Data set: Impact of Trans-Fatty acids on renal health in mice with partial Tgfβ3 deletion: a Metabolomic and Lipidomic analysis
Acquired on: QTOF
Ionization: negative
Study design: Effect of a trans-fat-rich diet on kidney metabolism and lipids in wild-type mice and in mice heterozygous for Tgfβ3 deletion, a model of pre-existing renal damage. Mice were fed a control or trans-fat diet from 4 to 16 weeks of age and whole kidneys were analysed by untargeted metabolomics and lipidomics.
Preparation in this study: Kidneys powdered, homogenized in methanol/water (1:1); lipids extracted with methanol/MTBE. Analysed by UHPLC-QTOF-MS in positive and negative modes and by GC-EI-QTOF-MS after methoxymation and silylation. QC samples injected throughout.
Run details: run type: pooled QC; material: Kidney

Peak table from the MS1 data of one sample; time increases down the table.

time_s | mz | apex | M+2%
860 | 944.561 | 2.5e3 | -
860 | 928.558 | 9.2e2 | -
862 | 876.495 | 1.8e3 | -
862 | 886.452 | 1.2e3 | -
862 | 910.513 | 9.6e2 | -
863 | 858.561 | 2.1e3 | -
863 | 945.564 | 1.4e3 | -
863 | 878.214 | 1.2e3 | -
863 | 885.451 | 1.1e3 | -
863 | 744.540 | 9.8e2 | -
863 | 946.494 | 9.3e2 | -
865 | 899.507 | 1.0e3 | -
866 | 782.567 | 1.7e3 | -
866 | 977.505 | 1.0e3 | -
866 | 835.628 | 9.5e2 | -
867 | 830.526 | 2.8e3 | -
867 | 299.028 | 2.2e3 | -
867 | 909.519 | 1.4e3 | -
867 | 923.495 | 9.3e2 | -
868 | 926.492 | 1.9e3 | -
868 | 962.468 | 1.6e3 | -
868 | 1037.475 | 1.4e3 | -
868 | 863.506 | 1.3e3 | -
868 | 951.458 | 1.0e3 | -
868 | 970.496 | 9.4e2 | -
868 | 1012.544 | 9.0e2 | -
868 | 792.951 | 8.9e2 | -
869 | 864.448 | 1.5e3 | -
869 | 864.502 | 1.4e3 | -
869 | 878.507 | 1.4e3 | -
869 | 892.539 | 1.2e3 | -
869 | 255.233 | 9.7e2 | -
870 | 955.508 | 3.1e3 | -
870 | 911.455 | 2.1e3 | -
870 | 916.540 | 1.2e3 | -
870 | 1498.085 | 1.1e3 | -
870 | 979.444 | 9.9e2 | -
870 | 872.530 | 9.7e2 | -
870 | 941.525 | 9.4e2 | -
871 | 894.480 | 3.2e3 | -
871 | 983.526 | 1.8e3 | -
871 | 831.529 | 1.5e3 | -
871 | 911.526 | 1.0e3 | -
871 | 966.495 | 9.9e2 | -
871 | 952.462 | 8.9e2 | -
872 | 898.506 | 1.8e3 | -
872 | 896.474 | 1.1e3 | -
872 | 876.952 | 9.5e2 | -
872 | 281.247 | 9.5e2 | -
872 | 1044.491 | 8.9e2 | -
873 | 862.500 | 2.4e3 | -
873 | 978.440 | 1.8e3 | -
873 | 927.499 | 1.4e3 | -
873 | 850.493 | 1.3e3 | -
873 | 963.471 | 1.2e3 | -
873 | 447.063 | 1.0e3 | -
873 | 1046.427 | 9.3e2 | -
873 | 1023.435 | 8.9e2 | -
874 | 303.233 | 1.6e3 | -
874 | 912.456 | 1.4e3 | 66
874 | 822.481 | 1.0e3 | -
874 | 1036.471 | 9.8e2 | -
875 | 968.485 | 2.7e3 | -
875 | 895.478 | 2.4e3 | -
875 | 977.436 | 1.6e3 | -
875 | 912.523 | 1.6e3 | -
876 | 845.548 | 2.1e3 | -
876 | 966.547 | 1.1e3 | -
876 | 910.526 | 1.0e3 | -
877 | 915.537 | 3.1e3 | -
878 | 1014.039 | 1.4e3 | -
878 | 199.900 | 1.1e3 | -
879 | 975.138 | 1.3e3 | -
880 | 991.037 | 3.3e3 | -
880 | 965.549 | 1.4e3 | -
880 | 880.537 | 1.1e3 | -
880 | 1015.533 | 9.2e2 | -
881 | 976.502 | 1.8e3 | -
881 | 992.539 | 1.3e3 | -
881 | 1005.523 | 1.2e3 | -
881 | 974.500 | 9.2e2 | -
881 | 1105.464 | 9.2e2 | -
882 | 818.545 | 1.4e3 | -
883 | 891.436 | 1.8e3 | -
883 | 865.577 | 1.5e3 | -
883 | 728.523 | 1.3e3 | -
883 | 958.528 | 1.2e3 | -
883 | 1029.521 | 1.1e3 | -
883 | 167.038 | 1.0e3 | -
883 | 866.458 | 9.4e2 | -
883 | 1056.534 | 9.2e2 | -
884 | 892.442 | 2.0e3 | -
884 | 950.477 | 1.7e3 | 45
885 | 882.488 | 3.6e3 | -
885 | 964.547 | 2.2e3 | -
885 | 499.969 | 1.3e3 | -
885 | 928.490 | 1.0e3 | -
885 | 797.530 | 9.4e2 | -
886 | 804.478 | 2.0e3 | -
886 | 758.498 | 1.9e3 | -
886 | 1026.123 | 1.3e3 | -
886 | 960.431 | 9.7e2 | -
886 | 868.186 | 9.3e2 | -
887 | 988.547 | 2.4e3 | -
887 | 893.448 | 1.0e3 | -
887 | 944.465 | 9.4e2 | -
887 | 821.520 | 9.4e2 | -
888 | 864.574 | 2.3e3 | -
888 | 902.582 | 1.2e3 | -
888 | 1028.119 | 1.1e3 | -
889 | 858.567 | 1.1e3 | -
889 | 842.947 | 8.9e2 | -
890 | 816.574 | 3.5e3 | -
890 | 1004.046 | 1.6e3 | -
890 | 820.511 | 1.3e3 | -
890 | 248.968 | 9.7e2 | -
890 | 92.921 | 9.1e2 | -
892 | 927.485 | 1.1e3 | -
892 | 902.564 | 1.1e3 | -
893 | 852.480 | 1.8e3 | -
893 | 936.431 | 1.2e3 | -
894 | 868.441 | 2.7e3 | 32
894 | 893.552 | 1.4e3 | -
894 | 898.558 | 1.0e3 | -
895 | 785.514 | 1.8e3 | -
895 | 853.472 | 1.3e3 | -
895 | 838.945 | 9.5e2 | -
896 | 867.436 | 2.4e3 | -
896 | 1036.992 | 9.3e2 | -
897 | 1040.539 | 1.8e3 | -
897 | 922.551 | 1.3e3 | -
897 | 787.567 | 9.8e2 | -
897 | 920.460 | 9.7e2 | -
899 | 980.129 | 3.1e3 | -
899 | 966.538 | 2.9e3 | -
899 | 950.556 | 1.1e3 | 57
899 | 984.526 | 1.0e3 | -
899 | 932.133 | 8.9e2 | -
900 | 973.557 | 3.5e3 | -
900 | 1013.528 | 2.5e3 | -
900 | 1041.546 | 1.4e3 | -
901 | 950.504 | 1.5e3 | -
901 | 298.048 | 1.2e3 | -
902 | 982.521 | 2.9e3 | -
902 | 745.557 | 2.7e3 | -
902 | 700.523 | 2.6e3 | -
902 | 967.538 | 1.7e3 | -
902 | 1050.505 | 1.3e3 | -
902 | 924.527 | 1.1e3 | -
903 | 777.562 | 3.0e3 | -
903 | 794.549 | 2.3e3 | -
903 | 795.544 | 1.9e3 | -
903 | 974.556 | 1.5e3 | -
903 | 876.501 | 1.1e3 | -
903 | 270.972 | 9.3e2 | -
904 | 977.530 | 2.2e3 | 42
904 | 934.529 | 1.6e3 | -
904 | 796.534 | 1.5e3 | -
904 | 1009.540 | 1.3e3 | -
905 | 790.581 | 2.5e3 | -
905 | 981.522 | 2.0e3 | -
905 | 1002.518 | 1.1e3 | -
905 | 1035.526 | 1.1e3 | -
905 | 793.510 | 9.1e2 | -
905 | 986.527 | 9.1e2 | -
905 | 1045.514 | 9.0e2 | -
906 | 856.560 | 2.3e3 | -
906 | 1040.133 | 1.2e3 | -
907 | 923.629 | 3.0e3 | 24
907 | 931.133 | 1.2e3 | -
907 | 942.550 | 1.0e3 | -
907 | 935.531 | 9.6e2 | -
907 | 147.964 | 9.4e2 | -
907 | 797.532 | 9.2e2 | -
908 | 929.538 | 1.4e3 | -
908 | 816.612 | 1.3e3 | -
909 | 834.524 | 1.8e3 | -
909 | 1008.536 | 1.5e3 | -
909 | 806.983 | 9.7e2 | -
910 | 889.555 | 2.7e3 | -
910 | 882.608 | 1.4e3 | -
910 | 194.988 | 8.9e2 | -
911 | 1016.505 | 1.5e3 | 70
911 | 1023.518 | 1.1e3 | -
911 | 888.940 | 9.1e2 | -
912 | 752.539 | 1.1e3 | -
912 | 1004.686 | 1.1e3 | -
912 | 978.520 | 1.0e3 | -
913 | 948.571 | 9.6e2 | -
913 | 996.946 | 9.3e2 | -
914 | 1021.522 | 3.4e3 | -
914 | 986.465 | 1.4e3 | -
914 | 1015.511 | 1.3e3 | -
914 | 800.956 | 9.9e2 | -
914 | 1004.957 | 9.1e2 | -
915 | 1140.761 | 1.6e3 | -
915 | 877.214 | 1.3e3 | -
915 | 919.465 | 1.2e3 | -
915 | 1052.458 | 1.2e3 | -
915 | 1030.474 | 1.1e3 | -
916 | 830.496 | 2.2e3 | -
916 | 902.490 | 1.7e3 | -
916 | 1089.507 | 1.2e3 | -
916 | 678.529 | 1.2e3 | -
916 | 692.479 | 1.0e3 | -
916 | 130.944 | 8.9e2 | -
917 | 1053.456 | 1.3e3 | -
917 | 987.472 | 9.1e2 | -
918 | 918.456 | 2.5e3 | -
918 | 917.450 | 2.2e3 | -
918 | 985.470 | 2.0e3 | -
918 | 984.474 | 1.6e3 | -
919 | 976.496 | 1.8e3 | -
919 | 872.456 | 9.5e2 | -
919 | 1027.048 | 9.5e2 | -
920 | 834.568 | 3.2e3 | -
920 | 1004.046 | 2.4e3 | -
920 | 903.484 | 1.2e3 | -
920 | 924.544 | 9.5e2 | -
920 | 734.496 | 9.0e2 | -
921 | 929.557 | 9.2e2 | -
922 | 894.458 | 1.6e3 | -
922 | 147.964 | 1.2e3 | -
923 | 225.007 | 1.5e3 | -
924 | 884.504 | 3.5e3 | -
924 | 928.562 | 1.6e3 | -
925 | 674.512 | 3.0e3 | -
925 | 893.455 | 1.8e3 | -
925 | 952.497 | 1.6e3 | -
925 | 869.183 | 1.1e3 | -
925 | 821.636 | 9.9e2 | -
925 | 1150.746 | 9.3e2 | -
926 | 447.064 | 1.0e3 | -
926 | 988.478 | 9.5e2 | -
927 | 1030.703 | 2.1e3 | -
927 | 920.495 | 1.6e3 | -
927 | 994.499 | 1.3e3 | -
927 | 327.234 | 9.3e2 | -
928 | 926.512 | 3.5e3 | -
928 | 935.463 | 2.0e3 | -
928 | 936.469 | 2.0e3 | 45
928 | 1036.151 | 1.8e3 | -
928 | 1004.456 | 9.9e2 | -
928 | 819.620 | 9.4e2 | -
928 | 974.563 | 9.1e2 | -
929 | 998.565 | 1.5e3 | -
929 | 962.447 | 9.3e2 | -
930 | 269.131 | 2.0e3 | -
930 | 226.027 | 1.2e3 | -
930 | 890.468 | 9.8e2 | -
931 | 879.505 | 1.1e3 | -
931 | 1014.057 | 1.1e3 | -
931 | 818.566 | 1.0e3 | -
931 | 946.488 | 1.0e3 | -
931 | 921.489 | 9.7e2 | -
932 | 1014.560 | 2.2e3 | -
932 | 879.213 | 1.1e3 | -
932 | 892.477 | 9.2e2 | -
935 | 881.521 | 1.3e3 | -
936 | 970.500 | 3.7e3 | -
936 | 980.455 | 3.2e3 | 31
936 | 964.484 | 2.7e3 | -
936 | 851.516 | 2.1e3 | -
936 | 876.515 | 1.3e3 | -
936 | 1047.437 | 9.4e2 | -
937 | 916.467 | 2.2e3 | -
937 | 953.472 | 2.1e3 | 46
937 | 824.498 | 1.6e3 | -
937 | 915.537 | 1.3e3 | -
937 | 1025.453 | 1.2e3 | -
937 | 1534.085 | 1.2e3 | -
938 | 864.513 | 3.6e3 | -
938 | 866.464 | 3.4e3 | 32
938 | 850.504 | 1.1e3 | -
938 | 331.983 | 8.9e2 | -
939 | 303.233 | 2.7e3 | -
939 | 979.450 | 2.6e3 | -
939 | 965.486 | 1.6e3 | -
939 | 948.507 | 1.5e3 | -
939 | 928.517 | 1.4e3 | -
939 | 1032.473 | 1.1e3 | -
939 | 925.509 | 9.5e2 | -
939 | 919.483 | 9.1e2 | -
940 | 988.693 | 2.6e3 | -
940 | 929.512 | 1.4e3 | -
940 | 283.264 | 1.1e3 | -
940 | 874.517 | 9.2e2 | -
940 | 826.498 | 9.0e2 | -
940 | 771.554 | 8.9e2 | -
941 | 914.533 | 2.3e3 | -
941 | 943.488 | 1.4e3 | -
942 | 770.561 | 3.3e3 | -
942 | 880.521 | 2.1e3 | -
942 | 314.079 | 1.3e3 | -
943 | 225.006 | 1.6e3 | -
944 | 971.504 | 2.5e3 | -
944 | 737.532 | 1.7e3 | -
944 | 989.695 | 1.4e3 | -
944 | 1026.458 | 9.5e2 | -
944 | 315.077 | 9.1e2 | -
945 | 771.569 | 1.2e3 | -
946 | 1048.442 | 1.2e3 | -
946 | 882.557 | 1.0e3 | -
946 | 940.544 | 1.0e3 | -
947 | 831.950 | 1.8e3 | -
947 | 806.426 | 1.1e3 | -
947 | 926.949 | 9.8e2 | -
947 | 167.038 | 9.3e2 | -
948 | 736.528 | 3.6e3 | -
948 | 960.544 | 1.0e3 | -
948 | 751.474 | 9.3e2 | -
949 | 762.570 | 2.1e3 | -
949 | 1031.533 | 1.3e3 | -
949 | 828.626 | 1.2e3 | -
950 | 761.578 | 3.4e3 | -
951 | 984.542 | 1.3e3 | -
951 | 1038.487 | 1.2e3 | -
951 | 777.473 | 9.6e2 | -
952 | 827.630 | 1.7e3 | -
952 | 373.045 | 1.6e3 | -
953 | 966.563 | 2.9e3 | 42
953 | 815.600 | 2.5e3 | -
953 | 821.556 | 1.2e3 | -
953 | 1032.538 | 9.5e2 | -
954 | 1015.711 | 2.4e3 | -
954 | 991.567 | 2.0e3 | -
954 | 1000.522 | 9.9e2 | -
955 | 902.598 | 1.7e3 | -
955 | 1007.539 | 1.2e3 | -
955 | 1052.529 | 9.3e2 | -
956 | 636.557 | 3.1e3 | -
956 | 845.563 | 8.9e2 | -
957 | 162.983 | 3.8e3 | -
957 | 1014.708 | 3.2e3 | -
957 | 990.564 | 3.1e3 | -
958 | 857.514 | 1.2e3 | -
958 | 1036.549 | 1.0e3 | -
958 | 816.597 | 9.4e2 | -
959 | 74.991 | 1.9e3 | -
959 | 704.554 | 1.2e3 | -
959 | 992.566 | 1.0e3 | -
959 | 817.543 | 9.9e2 | -
960 | 297.047 | 3.5e3 | -
960 | 981.128 | 1.2e3 | -
961 | 856.511 | 2.4e3 | -
961 | 1058.550 | 1.2e3 | -
961 | 928.532 | 1.1e3 | -
961 | 974.139 | 9.8e2 | -
961 | 1035.554 | 9.5e2 | -
962 | 136.984 | 3.4e3 | -
962 | 955.549 | 2.8e3 | -
962 | 819.592 | 1.2e3 | -
962 | 1023.534 | 1.0e3 | -
963 | 703.544 | 1.8e3 | -
963 | 909.447 | 9.6e2 | -
964 | 134.988 | 2.1e3 | -
964 | 795.569 | 1.7e3 | -
965 | 966.098 | 3.1e3 | -
965 | 970.099 | 1.1e3 | -
965 | 931.649 | 1.0e3 | -
965 | 191.954 | 9.0e2 | -
966 | 818.586 | 2.6e3 | -
966 | 852.627 | 1.1e3 | -
966 | 949.169 | 9.3e2 | -
967 | 902.112 | 1.9e3 | -
967 | 955.452 | 1.8e3 | -
967 | 947.178 | 1.3e3 | -
967 | 896.608 | 1.1e3 | -
967 | 376.927 | 1.0e3 | -
967 | 869.562 | 1.0e3 | -
968 | 718.538 | 2.3e3 | -
968 | 974.567 | 1.9e3 | -
968 | 680.057 | 1.4e3 | -
969 | 1023.439 | 1.3e3 | -
969 | 117.930 | 1.2e3 | -
969 | 930.646 | 1.1e3 | -
969 | 965.144 | 8.9e2 | -
970 | 128.932 | 9.1e2 | -
971 | 97.932 | 9.4e2 | -
971 | 975.569 | 9.3e2 | -
973 | 968.485 | 2.0e3 | -
973 | 1028.056 | 1.9e3 | -
973 | 913.566 | 1.3e3 | -
973 | 928.568 | 9.5e2 | -
974 | 739.496 | 1.2e3 | -
975 | 753.474 | 3.5e3 | -
975 | 853.644 | 2.9e3 | -
975 | 762.369 | 1.7e3 | -
975 | 820.561 | 1.4e3 | -
977 | 727.475 | 3.0e3 | -
977 | 904.559 | 1.5e3 | -
977 | 105.014 | 1.4e3 | -
977 | 166.994 | 9.2e2 | -
977 | 731.956 | 9.0e2 | -
978 | 754.477 | 1.9e3 | -
978 | 768.447 | 1.6e3 | -
978 | 758.419 | 1.1e3 | -
978 | 851.564 | 1.0e3 | -
978 | 191.954 | 9.7e2 | -
979 | 772.397 | 3.5e3 | 47
